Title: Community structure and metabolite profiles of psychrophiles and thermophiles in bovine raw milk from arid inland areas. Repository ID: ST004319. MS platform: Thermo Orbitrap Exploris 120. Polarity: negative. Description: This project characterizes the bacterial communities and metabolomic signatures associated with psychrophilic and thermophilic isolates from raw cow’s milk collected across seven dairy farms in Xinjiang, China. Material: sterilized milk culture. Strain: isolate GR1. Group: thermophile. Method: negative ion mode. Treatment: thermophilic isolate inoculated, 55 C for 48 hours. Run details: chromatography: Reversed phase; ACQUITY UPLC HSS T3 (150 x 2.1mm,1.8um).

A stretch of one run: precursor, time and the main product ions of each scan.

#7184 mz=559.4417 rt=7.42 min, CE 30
[79.9576, 2] / [87.9981, 1] / [96.9604, 3] / [112.0168, 1]
[116.9282, 1] / [159.2086, 1] / [180.8900, 1] / [227.2029, 3]
[273.0780, 2] / [356.1307, 1] / [383.1212, 6] / [391.2345, 1]
[392.2332, 1] / [559.4413, 100]

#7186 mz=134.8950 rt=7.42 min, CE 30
[102.9298, 1] / [134.8951, 100]

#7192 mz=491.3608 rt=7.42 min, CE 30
[56.0781, 4] / [116.9294, 4] / [151.1194, 3] / [320.8885, 3]
[433.2694, 4] / [434.2669, 42] / [435.2641, 100] / [436.2632, 10]

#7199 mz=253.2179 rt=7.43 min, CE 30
[253.2180, 100]

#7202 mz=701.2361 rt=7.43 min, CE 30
[78.9595, 6] / [116.9289, 100] / [117.9290, 7] / [152.9961, 14]
[253.2188, 17] / [254.2220, 7] / [255.2341, 11] / [281.2495, 44]
[282.2533, 9] / [283.2650, 22] / [284.2691, 6] / [368.3655, 6]
[654.6104, 10] / [655.3404, 18]

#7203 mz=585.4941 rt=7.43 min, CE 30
[61.9886, 12] / [253.2180, 100] / [254.2220, 5]

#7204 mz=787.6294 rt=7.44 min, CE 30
[116.9288, 20] / [117.9292, 4] / [281.2493, 5] / [295.2660, 6]
[455.3542, 100] / [456.3580, 11]

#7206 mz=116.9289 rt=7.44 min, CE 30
[99.9261, 2] / [116.9290, 100]

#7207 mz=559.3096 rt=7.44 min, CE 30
[96.9602, 46] / [227.2026, 58] / [391.2353, 100]

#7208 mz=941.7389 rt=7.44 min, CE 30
[116.9289, 100] / [117.9299, 13] / [135.8202, 8] / [216.7954, 7]
[224.8881, 7] / [255.2336, 8] / [281.2495, 7] / [579.6908, 8]
[755.0856, 12]

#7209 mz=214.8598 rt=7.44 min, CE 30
[88.1156, 3] / [114.9346, 19] / [116.9290, 24] / [134.0077, 8]
[197.8571, 100] / [214.8600, 94]

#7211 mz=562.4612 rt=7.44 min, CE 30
[96.9604, 4] / [273.0775, 1] / [274.0813, 1] / [383.1186, 2]
[384.1233, 3] / [385.1193, 1] / [562.4603, 100]

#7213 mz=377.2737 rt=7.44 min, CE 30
[129.9190, 100] / [173.8554, 84] / [191.2295, 91] / [357.8665, 97]

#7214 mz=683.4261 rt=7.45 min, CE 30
[75.9468, 4] / [116.9289, 3] / [120.9715, 3] / [505.3221, 100]
[506.3242, 15]

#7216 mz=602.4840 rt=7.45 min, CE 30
[66.9441, 4] / [67.0555, 1] / [241.2180, 6] / [512.1722, 1]
[602.4836, 100]

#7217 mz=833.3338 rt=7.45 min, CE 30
[99.9261, 4] / [114.9343, 3] / [116.9289, 100] / [117.9291, 8]
[168.0434, 5] / [255.2334, 3] / [279.2330, 3] / [281.2493, 77]
[282.2528, 14] / [283.2647, 25] / [284.2693, 6] / [508.3400, 3]
[772.6428, 7] / [773.6316, 3]

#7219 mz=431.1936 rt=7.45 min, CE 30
[76.9053, 2] / [100.9334, 3] / [162.9169, 16] / [177.9039, 10]
[178.9114, 22] / [413.1823, 14] / [414.1858, 3] / [431.1943, 100]

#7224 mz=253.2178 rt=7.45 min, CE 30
[253.2180, 100]

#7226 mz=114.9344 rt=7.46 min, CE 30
[97.9316, 2] / [114.9344, 100]

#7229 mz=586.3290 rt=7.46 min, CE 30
[61.9885, 14] / [253.2179, 100] / [254.2214, 18]

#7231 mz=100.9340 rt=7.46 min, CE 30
[73.0299, 1] / [100.9339, 100]

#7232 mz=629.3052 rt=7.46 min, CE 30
[116.9289, 2] / [409.2026, 5] / [425.1981, 5] / [461.0989, 56]
[462.0998, 14] / [575.1863, 4] / [582.5483, 4] / [583.1778, 2]
[583.2998, 100] / [583.5506, 2] / [584.3023, 22]

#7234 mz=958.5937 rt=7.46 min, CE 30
[99.9262, 7] / [116.9290, 100] / [117.9290, 5] / [255.2335, 2]
[940.5208, 4]

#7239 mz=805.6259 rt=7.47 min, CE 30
[116.9292, 2] / [255.2337, 5] / [281.2487, 11] / [282.2530, 6]
[503.0550, 3] / [505.0572, 2] / [627.5229, 100] / [628.5257, 17]
[759.6190, 4]

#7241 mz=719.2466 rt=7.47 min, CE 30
[99.9261, 2] / [116.9289, 100] / [117.9290, 5] / [152.9963, 2]
[241.2180, 4] / [253.2180, 15] / [255.2335, 9] / [267.2340, 3]
[628.5265, 4] / [673.5644, 3]

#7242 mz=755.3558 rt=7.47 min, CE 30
[116.9289, 100] / [117.9287, 5] / [152.9968, 18] / [277.2180, 5]
[279.2330, 28] / [339.3278, 36] / [340.3308, 15] / [423.4221, 16]
[583.3035, 6] / [584.3015, 19] / [585.3003, 16] / [586.3040, 8]
[587.2935, 4] / [708.6571, 4]

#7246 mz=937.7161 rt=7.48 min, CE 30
[100.9341, 12] / [116.9289, 100] / [117.9296, 7] / [241.2186, 13]
[269.2500, 9] / [279.2340, 15] / [526.1864, 15] / [540.2053, 9]
[541.2106, 21] / [542.2202, 5] / [583.2978, 8] / [612.2272, 8]
[627.2578, 5] / [749.4587, 5]

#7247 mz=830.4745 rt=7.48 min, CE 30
[99.9263, 5] / [114.9338, 3] / [116.9289, 100] / [117.9291, 5]
[253.2178, 25] / [254.2211, 4] / [279.2339, 11] / [281.2493, 15]
[283.2650, 4] / [771.6438, 3]

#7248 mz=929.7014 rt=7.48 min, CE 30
[96.9605, 3] / [99.9261, 7] / [114.9342, 3] / [116.9289, 100]
[117.9289, 5] / [241.2164, 2] / [283.2647, 3] / [353.3434, 10]
[627.2543, 4] / [627.5179, 2] / [645.5367, 8]

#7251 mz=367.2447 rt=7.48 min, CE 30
[283.2643, 100]

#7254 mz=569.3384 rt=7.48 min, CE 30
[182.1789, 2] / [271.2287, 3] / [314.2723, 4] / [326.2675, 2]
[391.1695, 3] / [391.2350, 62] / [392.2372, 100] / [393.2350, 86]
[394.2372, 5] / [506.3269, 4] / [507.3237, 4] / [525.3329, 5]

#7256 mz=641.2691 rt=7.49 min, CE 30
[99.9265, 3] / [116.9288, 100] / [117.9292, 4] / [463.2752, 18]
[464.2796, 2] / [470.2170, 3] / [471.2137, 2] / [505.3221, 17]
[506.3228, 3] / [508.3267, 3]

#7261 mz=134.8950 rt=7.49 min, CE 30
[102.9297, 1] / [134.8951, 100]

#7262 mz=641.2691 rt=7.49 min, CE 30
[90.9928, 2] / [116.9289, 68] / [117.9291, 18] / [118.9275, 5]
[283.2645, 3] / [463.2751, 6] / [464.2774, 11] / [465.2788, 9]
[505.3247, 3] / [506.3242, 12] / [507.3247, 8] / [511.1693, 100]
[512.1704, 13] / [625.2566, 6]

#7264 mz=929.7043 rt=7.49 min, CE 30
[96.9603, 3] / [99.9267, 6] / [114.9341, 3] / [116.9289, 100]
[117.9287, 4] / [255.2346, 2] / [283.2648, 7] / [353.3430, 11]
[557.4241, 3] / [627.2564, 3] / [627.5250, 8] / [645.5329, 14]

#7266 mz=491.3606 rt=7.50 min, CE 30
[433.2643, 100] / [434.2655, 13]

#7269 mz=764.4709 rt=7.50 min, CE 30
[99.9263, 5] / [116.9289, 100] / [117.9290, 16] / [149.0618, 4]
[202.1005, 17] / [255.2341, 4] / [269.2508, 2] / [283.2656, 2]
[391.2345, 2] / [627.5237, 22] / [628.5234, 12] / [629.5250, 2]
[747.4542, 15]

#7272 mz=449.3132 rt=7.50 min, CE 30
[84.0454, 100] / [127.0038, 41] / [148.9340, 53] / [148.9492, 63]
[156.8216, 44] / [191.8159, 42] / [219.1515, 46] / [267.2701, 51]
[271.0316, 80] / [319.9209, 62] / [322.3112, 77] / [353.3453, 88]
[387.3289, 53] / [391.2209, 52]

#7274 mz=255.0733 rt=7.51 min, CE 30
[51.4227, 83] / [113.7210, 90] / [119.5575, 84] / [130.7830, 98]
[218.2378, 83] / [224.4976, 100]
